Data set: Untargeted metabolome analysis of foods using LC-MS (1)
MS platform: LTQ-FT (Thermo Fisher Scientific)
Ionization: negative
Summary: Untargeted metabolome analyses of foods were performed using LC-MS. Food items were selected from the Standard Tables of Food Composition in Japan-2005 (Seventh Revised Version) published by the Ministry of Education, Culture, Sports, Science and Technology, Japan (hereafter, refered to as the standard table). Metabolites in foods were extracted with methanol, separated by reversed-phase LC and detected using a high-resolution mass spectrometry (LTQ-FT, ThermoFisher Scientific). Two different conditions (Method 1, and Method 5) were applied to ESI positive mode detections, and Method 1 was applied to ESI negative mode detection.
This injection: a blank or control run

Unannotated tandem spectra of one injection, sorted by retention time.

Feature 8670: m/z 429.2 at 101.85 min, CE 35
179.1 <0.06>
263.3 <0.05>
321.3 <0.07>
325.5 <0.21>
327.3 <0.04>
339.3 <1.00>
341.3 <1.00>
343.3 <0.10>
357.4 <0.24>
361.4 <0.08>
385.1 <0.09>
393.2 <0.10>
396.3 <0.06>
411.2 <0.38>

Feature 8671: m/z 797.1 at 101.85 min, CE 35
297.2 <0.04>
299.2 <0.22>
357.1 <0.04>
373.1 <0.11>
447.0 <0.03>
510.3 <0.04>
640.6 <0.03>
728.7 <0.03>
750.5 <1.00>
751.8 <0.07>
760.7 <0.03>
778.3 <0.03>

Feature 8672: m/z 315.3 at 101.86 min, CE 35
253.4 <0.07>
254.3 <1.00>
272.2 <0.03>
298.3 <0.89>

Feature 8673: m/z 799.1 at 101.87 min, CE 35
282.9 <0.10>
299.2 <0.19>
300.1 <0.16>
301.0 <0.13>
357.2 <0.10>
374.0 <0.09>
454.3 <0.27>
468.1 <0.33>
531.3 <0.07>
752.5 <1.00>
755.4 <0.08>
763.2 <0.16>
780.7 <0.13>
799.0 <0.10>

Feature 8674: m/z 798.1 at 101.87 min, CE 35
272.9 <0.03>
283.2 <0.04>
299.1 <0.28>
300.1 <0.06>
342.0 <0.05>
373.0 <0.11>
461.4 <0.04>
466.2 <0.04>
468.1 <0.24>
554.4 <0.03>
751.6 <1.00>
754.4 <0.06>
779.1 <0.06>
780.7 <0.05>

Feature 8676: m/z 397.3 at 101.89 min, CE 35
311.3 <0.04>
317.2 <0.04>
325.3 <0.72>
335.4 <0.10>
337.4 <0.04>
339.4 <0.30>
341.3 <0.04>
343.4 <1.00>
351.3 <0.07>
353.5 <0.31>
359.3 <0.03>
379.2 <0.24>

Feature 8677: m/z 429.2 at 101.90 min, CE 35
211.3 <0.10>
321.4 <0.09>
325.3 <0.23>
339.3 <0.76>
341.4 <1.00>
355.5 <0.10>
357.2 <0.11>
369.3 <0.08>
371.1 <0.09>
383.3 <0.07>
385.3 <0.08>
396.4 <0.08>
410.5 <0.11>
411.4 <0.60>

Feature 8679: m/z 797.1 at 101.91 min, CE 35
283.0 <0.03>
299.0 <0.08>
373.1 <0.05>
750.6 <1.00>
778.5 <0.05>

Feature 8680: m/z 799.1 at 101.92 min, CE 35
285.0 <0.22>
299.0 <0.39>
301.0 <0.18>
357.2 <0.18>
454.4 <0.49>
468.2 <0.22>
469.2 <0.16>
711.0 <0.28>
712.8 <0.22>
744.3 <0.22>
752.4 <1.00>
755.2 <0.26>
762.5 <0.40>
780.5 <0.45>

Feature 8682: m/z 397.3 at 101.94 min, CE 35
317.2 <0.03>
325.3 <0.92>
335.3 <0.17>
337.2 <0.06>
339.3 <0.31>
343.3 <1.00>
351.5 <0.07>
353.2 <0.23>
360.8 <0.07>
369.5 <0.03>
379.3 <0.25>

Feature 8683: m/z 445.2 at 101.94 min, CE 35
335.3 <0.42>
337.5 <0.45>
353.3 <0.77>
354.5 <0.37>
355.4 <0.56>
381.1 <0.82>
388.4 <0.39>
389.4 <0.41>
390.5 <0.40>
401.5 <1.00>
407.3 <0.51>
408.3 <0.64>
409.3 <0.59>
427.1 <0.97>

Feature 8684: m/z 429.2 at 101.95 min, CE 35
179.0 <0.12>
263.2 <0.21>
314.2 <0.10>
325.4 <0.14>
339.3 <1.00>
341.2 <0.98>
355.3 <0.09>
357.4 <0.16>
360.1 <0.14>
375.2 <0.11>
383.3 <0.19>
393.3 <0.27>
411.0 <0.82>
413.2 <0.10>
